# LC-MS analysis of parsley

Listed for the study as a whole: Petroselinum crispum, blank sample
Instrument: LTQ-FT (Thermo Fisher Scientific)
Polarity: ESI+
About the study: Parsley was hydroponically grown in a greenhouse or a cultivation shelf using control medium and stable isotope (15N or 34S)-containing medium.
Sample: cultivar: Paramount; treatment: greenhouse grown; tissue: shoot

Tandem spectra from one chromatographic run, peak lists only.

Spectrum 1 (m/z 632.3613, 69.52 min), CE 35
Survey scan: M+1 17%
417.3489[20]
435.2798[100]
482.8867[3]
502.6145[2]
556.8571[3]
579.4440[94]
596.4887[7]
597.4827[2]
599.0323[4]
614.1505[16]

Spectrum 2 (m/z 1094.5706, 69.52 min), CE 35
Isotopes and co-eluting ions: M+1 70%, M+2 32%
649.4766[4]
681.3129[2]
752.3030[4]
770.3838[56]
878.4668[4]
896.4398[7]
914.4659[4]
932.3368[100]
1058.5284[6]
1076.4060[4]

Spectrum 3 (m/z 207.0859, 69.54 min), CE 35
89.0246[13]
110.9709[7]
128.9640[25]
133.0101[31]
145.0424[23]
146.9102[33]
150.9509[65]
176.0890[10]
179.0952[8]
188.9835[100]

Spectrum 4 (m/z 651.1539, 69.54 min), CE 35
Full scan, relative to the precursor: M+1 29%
271.0959[100]
272.0781[92]
433.0123[4]
434.0426[6]
475.9619[7]
502.2620[4]
519.2512[31]
520.2033[91]
566.1041[12]
634.2424[7]

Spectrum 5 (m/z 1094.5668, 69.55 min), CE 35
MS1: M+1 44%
649.4189[2]
681.3931[4]
752.4768[4]
770.3586[57]
794.3030[3]
878.4614[6]
896.5242[10]
914.5356[4]
932.3549[100]
1058.4111[9]

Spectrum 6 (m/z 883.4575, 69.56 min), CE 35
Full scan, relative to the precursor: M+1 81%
600.5452[4]
632.4265[28]
656.5309[2]
703.3927[10]
721.2943[100]
763.4194[3]
794.3954[3]
811.5344[2]
829.7270[4]
847.3993[6]

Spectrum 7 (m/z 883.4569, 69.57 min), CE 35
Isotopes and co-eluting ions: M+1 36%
600.3645[4]
632.4110[21]
703.2973[8]
721.3627[100]
745.3546[3]
762.2877[1]
794.4105[2]
829.3547[4]
847.5574[3]
865.4468[3]

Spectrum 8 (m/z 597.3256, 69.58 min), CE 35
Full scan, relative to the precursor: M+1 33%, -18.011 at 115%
301.1259[23]
303.2505[28]
433.1390[68]
435.4478[20]
515.6755[41]
539.3089[23]
547.6904[28]
553.2784[59]
560.2846[20]
579.1176[100]

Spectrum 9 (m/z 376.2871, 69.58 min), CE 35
136.9779[14]
140.9755[15]
215.1482[14]
316.3708[23]
330.2746[21]
332.1271[15]
340.2760[28]
341.3330[39]
358.2800[100]
359.0860[23]

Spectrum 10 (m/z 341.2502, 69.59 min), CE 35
120.9882[4]
134.9087[4]
146.9779[3]
149.0295[3]
247.1933[6]
283.1935[3]
305.2765[4]
313.2054[4]
322.7101[7]
323.3145[100]

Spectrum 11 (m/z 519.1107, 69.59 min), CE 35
271.0714[100]
433.0496[20]
475.1788[3]
501.0710[4]

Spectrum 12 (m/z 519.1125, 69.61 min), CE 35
271.0214[100]
433.0716[20]
475.0178[4]
501.0538[5]

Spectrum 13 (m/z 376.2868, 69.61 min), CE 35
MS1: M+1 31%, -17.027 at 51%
178.9809[17]
210.1000[14]
245.2000[14]
295.8645[17]
326.9398[20]
336.8278[14]
340.3589[23]
341.2350[25]
358.3296[100]
359.2030[32]

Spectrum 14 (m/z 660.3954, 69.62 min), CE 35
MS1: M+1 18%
455.3311[26]
463.4062[33]
527.3480[15]
541.1840[12]
607.2653[100]
618.9763[14]
625.2291[38]
627.2968[13]
628.3893[27]
642.3683[31]

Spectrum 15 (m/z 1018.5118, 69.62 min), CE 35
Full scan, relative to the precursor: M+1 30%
308.1782[37]
463.4644[23]
531.3146[11]
709.3990[10]
820.4603[14]
838.2094[39]
856.3165[100]
889.5681[15]
1000.1876[33]
1000.8748[8]

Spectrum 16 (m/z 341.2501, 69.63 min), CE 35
109.0460[2]
120.9973[3]
135.0647[3]
149.0982[2]
203.0330[2]
283.0135[4]
295.2113[2]
299.3336[3]
305.2829[4]
323.2395[100]

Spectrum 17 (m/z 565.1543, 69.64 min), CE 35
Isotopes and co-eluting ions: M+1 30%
271.1200[100]
317.1043[1]
403.1025[3]
431.3965[1]
433.1604[44]
505.4426[1]
519.1044[1]
528.8096[1]
546.1982[1]
547.2374[2]

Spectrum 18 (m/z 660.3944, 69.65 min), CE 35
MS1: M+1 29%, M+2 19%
445.3411[44]
463.3533[59]
589.6352[25]
606.7385[30]
607.4332[100]
616.2487[18]
619.0598[41]
624.4955[30]
628.0717[22]
642.2733[22]

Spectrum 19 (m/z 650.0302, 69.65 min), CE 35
271.1307[100]
469.5529[19]
485.5278[18]
506.7786[24]
561.1584[19]
589.3173[27]
611.1506[31]
613.8214[33]
631.3724[19]
632.3864[32]

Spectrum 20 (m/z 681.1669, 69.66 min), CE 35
271.2309[4]
286.0292[14]
301.0471[100]
433.3130[6]
463.1787[4]
505.0536[3]
549.1713[44]
595.2250[7]
662.4017[3]
663.0442[3]

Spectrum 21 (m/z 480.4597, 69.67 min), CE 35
252.1442[5]
369.2435[6]
391.2926[7]
399.0141[10]
420.2976[13]
423.3763[25]
453.2754[8]
458.2023[6]
462.4370[60]
463.0952[100]

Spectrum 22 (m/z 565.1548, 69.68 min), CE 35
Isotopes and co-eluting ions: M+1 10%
271.1281[100]
402.9587[4]
430.4311[2]
433.0989[36]
529.0452[1]
546.5629[3]
547.3663[2]

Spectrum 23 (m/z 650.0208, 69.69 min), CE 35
271.0790[48]
420.9742[48]
461.2605[41]
476.1489[46]
511.4105[53]
519.2834[97]
552.1191[43]
589.3900[60]
605.3187[62]
631.1814[100]

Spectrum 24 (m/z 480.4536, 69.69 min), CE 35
259.2313[8]
345.8023[7]
385.0797[7]
392.8849[7]
423.1403[14]
439.3634[8]
444.3719[8]
445.0486[10]
462.4779[56]
463.2191[100]

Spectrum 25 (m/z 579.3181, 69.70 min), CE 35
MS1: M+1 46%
269.3031[20]
311.1591[31]
339.2313[32]
349.2955[19]
367.1788[57]
395.2393[44]
417.4488[22]
435.2451[38]
543.4116[39]
561.2293[100]

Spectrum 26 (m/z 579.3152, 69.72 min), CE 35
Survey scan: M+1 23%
267.1920[22]
311.1624[16]
321.2829[15]
339.1915[33]
367.2355[19]
377.2900[16]
395.2805[28]
435.3610[31]
543.2768[41]
561.2188[100]

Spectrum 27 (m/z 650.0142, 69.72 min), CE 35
272.2710[36]
380.3685[54]
385.1415[32]
518.0140[33]
561.3311[77]
605.1207[51]
613.1843[69]
615.2458[84]
631.3452[100]
632.2076[59]

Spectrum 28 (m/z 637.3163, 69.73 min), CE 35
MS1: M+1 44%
301.1486[11]
425.2273[100]
426.2730[2]
453.3250[48]
454.2145[3]
475.2577[2]
505.2031[5]
577.3830[2]
609.5259[1]
619.2889[3]

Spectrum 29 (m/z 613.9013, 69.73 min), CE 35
288.0363[23]
329.2852[26]
365.1603[43]
397.2180[45]
414.3902[25]
481.1733[23]
512.7789[45]
553.5837[31]
567.3340[34]
595.2151[100]

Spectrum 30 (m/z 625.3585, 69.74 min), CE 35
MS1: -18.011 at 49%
250.9473[35]
301.1269[77]
413.3271[90]
453.3280[94]
454.1162[38]
463.2322[100]
465.3268[43]
565.3436[43]
578.9671[41]
607.0903[56]

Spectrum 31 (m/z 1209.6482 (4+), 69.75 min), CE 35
618.4764[38]
623.3101[21]
717.4197[22]
918.2303[31]
1029.1088[26]
1047.5214[39]
1080.1422[41]
1393.0175[41]
1475.8839[100]
1765.0691[22]

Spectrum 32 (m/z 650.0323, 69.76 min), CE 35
271.0741[79]
307.1990[44]
379.2821[53]
445.6728[56]
467.5007[50]
471.2505[40]
487.7712[100]
575.5103[52]
614.2238[68]
631.3904[75]

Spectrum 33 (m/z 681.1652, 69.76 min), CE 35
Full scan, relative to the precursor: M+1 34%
286.1452[10]
301.1111[100]
343.3110[2]
433.0963[3]
463.1002[4]
519.1374[2]
531.3364[2]
549.1337[39]
594.9139[3]
635.1535[3]

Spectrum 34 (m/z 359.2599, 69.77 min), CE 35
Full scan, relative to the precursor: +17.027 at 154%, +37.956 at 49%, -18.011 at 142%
181.0830[9]
197.1193[6]
247.1121[5]
299.1271[10]
315.3386[5]
317.1631[6]
323.2211[10]
340.6537[31]
341.2948[100]
342.2047[7]

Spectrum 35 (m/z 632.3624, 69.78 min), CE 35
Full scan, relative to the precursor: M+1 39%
313.1964[6]
418.3610[11]
435.3555[17]
436.4363[100]
473.2742[5]
478.1360[8]
579.7325[24]
580.5403[87]
601.1884[5]
615.3478[15]

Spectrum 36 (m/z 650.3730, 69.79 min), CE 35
271.1959[100]
271.9073[15]
489.5017[18]
519.2501[71]
536.1761[19]
540.1607[20]
560.4529[16]
594.3373[20]
615.1965[26]
631.9975[45]

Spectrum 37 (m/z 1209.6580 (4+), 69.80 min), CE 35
591.3195[21]
872.4037[48]
884.9871[20]
1015.2734[23]
1047.2428[100]
1244.7222[55]
1261.4762[22]
1355.2811[34]
1422.5637[23]
1475.7299[33]

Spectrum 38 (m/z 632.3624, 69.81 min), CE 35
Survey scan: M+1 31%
361.1896[5]
418.2364[10]
435.3069[23]
436.3670[67]
580.2805[100]
587.2679[5]
597.2248[4]
598.2787[5]
601.2846[5]
615.2498[12]

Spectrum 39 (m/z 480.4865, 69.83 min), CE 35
291.3444[4]
316.3257[3]
375.3291[3]
391.3610[5]
411.0219[6]
418.8598[3]
435.2754[3]
436.1032[5]
444.6755[4]
462.9405[100]

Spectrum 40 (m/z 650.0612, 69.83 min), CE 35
270.9147[60]
345.1982[71]
367.3622[51]
515.2856[50]
583.2805[65]
589.1840[90]
604.4121[67]
605.8079[83]
631.3989[94]
632.1701[100]

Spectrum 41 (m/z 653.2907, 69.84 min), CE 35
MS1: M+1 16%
271.1553[99]
272.1118[63]
273.2619[51]
435.1293[11]
441.2418[25]
469.1967[11]
491.5413[9]
520.2095[45]
521.2180[100]
635.0325[21]

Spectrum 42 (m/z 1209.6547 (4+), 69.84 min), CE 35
545.6914[20]
1048.7147[18]
1165.4016[19]
1168.5820[21]
1192.6599[23]
1261.7415[90]
1356.0126[32]
1393.6780[22]
1476.5223[100]
1765.4601[20]

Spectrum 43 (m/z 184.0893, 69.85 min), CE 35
86.0267[6]
99.9109[2]
129.9323[3]
138.0341[12]
140.0617[2]
142.0623[8]
142.9965[11]
147.9795[45]
156.0394[7]
165.9476[100]

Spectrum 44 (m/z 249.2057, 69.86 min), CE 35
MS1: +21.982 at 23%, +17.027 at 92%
114.9693[38]
132.9012[3]
161.0045[4]
173.1101[100]
174.9107[15]
193.0031[5]
203.0513[5]
204.9364[3]
207.0755[3]
231.0324[32]

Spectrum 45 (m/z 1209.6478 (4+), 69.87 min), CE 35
1047.1206[39]
1102.3153[25]
1163.2195[13]
1261.5027[14]
1393.2124[44]
1470.1073[15]
1476.0050[100]
1476.6560[15]
1477.6947[18]
1892.3256[13]

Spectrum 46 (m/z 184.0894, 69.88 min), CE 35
69.9937[3]
85.9466[3]
128.9452[3]
129.9919[7]
138.0340[9]
142.1615[8]
142.9746[12]
148.0473[35]
156.0947[5]
166.0203[100]

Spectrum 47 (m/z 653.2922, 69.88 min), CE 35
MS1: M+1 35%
271.0837[99]
271.9879[67]
273.1527[46]
435.1093[11]
441.3312[29]
519.0074[30]
520.0909[33]
521.1282[100]
567.0574[8]
635.4247[23]

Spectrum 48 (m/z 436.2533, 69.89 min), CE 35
156.2043[7]
270.1657[6]
275.2378[9]
318.1847[5]
331.2368[6]
378.4025[6]
392.2588[10]
417.4822[6]
418.3269[53]
419.1785[100]

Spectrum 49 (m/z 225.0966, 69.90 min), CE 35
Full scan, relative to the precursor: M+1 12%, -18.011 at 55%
147.1205[7]
165.0714[12]
179.1887[12]
182.9578[16]
183.9906[34]
189.0846[13]
197.1397[11]
206.9823[100]
208.0660[31]
209.0526[38]

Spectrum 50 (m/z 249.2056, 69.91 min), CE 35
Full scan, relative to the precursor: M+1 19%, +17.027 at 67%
100.8965[5]
114.9200[28]
116.9999[11]
172.9688[100]
175.1001[4]
191.1260[3]
202.9854[3]
207.1066[4]
221.0840[3]
231.0740[26]

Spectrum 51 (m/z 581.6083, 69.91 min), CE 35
307.2253[18]
399.4234[19]
430.0719[23]
437.2536[20]
449.3762[27]
477.2005[28]
521.5362[20]
545.3796[47]
563.2430[100]
564.3321[24]

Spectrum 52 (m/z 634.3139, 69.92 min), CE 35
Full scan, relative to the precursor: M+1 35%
295.1869[11]
313.1866[27]
359.2432[75]
385.1729[9]
402.3151[14]
488.1876[14]
505.2013[100]
559.2366[16]
581.1313[11]
616.3875[13]

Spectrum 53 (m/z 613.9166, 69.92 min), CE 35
302.1996[26]
309.1563[45]
367.1791[23]
397.2892[22]
451.3305[20]
481.4524[25]
553.2068[48]
555.4250[27]
595.1453[43]
596.2750[100]

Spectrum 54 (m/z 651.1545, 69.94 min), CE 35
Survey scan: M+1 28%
271.0287[100]
313.1460[1]
403.1475[1]
433.1352[5]
475.2370[3]
501.1269[1]
519.1966[64]
565.0836[6]
632.3588[1]
633.2240[1]

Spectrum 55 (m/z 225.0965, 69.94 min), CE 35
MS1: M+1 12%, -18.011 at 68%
147.0584[10]
164.9281[14]
178.9730[9]
182.9958[9]
183.9588[20]
189.0927[24]
197.0195[11]
206.9724[100]
208.1657[27]
209.0102[22]

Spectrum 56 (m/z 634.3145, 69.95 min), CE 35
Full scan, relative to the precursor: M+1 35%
238.1094[9]
295.2004[11]
313.0869[22]
358.6721[7]
359.2807[72]
385.2276[11]
402.1738[25]
488.3481[15]
505.2183[100]
559.3058[20]

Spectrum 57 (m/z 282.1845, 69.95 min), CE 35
154.0243[13]
155.0331[16]
168.0407[18]
170.0993[14]
182.0697[27]
183.0502[24]
195.9049[16]
197.0131[19]
254.2711[100]
264.1953[12]

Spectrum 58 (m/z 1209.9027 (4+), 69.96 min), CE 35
949.4292[12]
1035.3701[14]
1046.0042[14]
1054.2452[17]
1120.2004[17]
1261.3898[40]
1393.1272[23]
1427.2294[41]
1464.2432[34]
1476.1007[100]

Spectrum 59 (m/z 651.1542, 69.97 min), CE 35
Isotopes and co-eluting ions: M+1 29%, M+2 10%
271.0377[100]
403.2931[1]
433.0580[4]
475.0877[2]
501.2281[1]
519.0895[58]
565.0715[5]
633.1599[1]

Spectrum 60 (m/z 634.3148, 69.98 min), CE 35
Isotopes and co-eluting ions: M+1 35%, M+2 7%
313.1198[20]
314.1276[10]
360.2851[57]
386.2321[14]
403.1350[21]
489.2239[20]
505.3105[23]
506.3459[100]
560.3134[22]
617.3240[16]
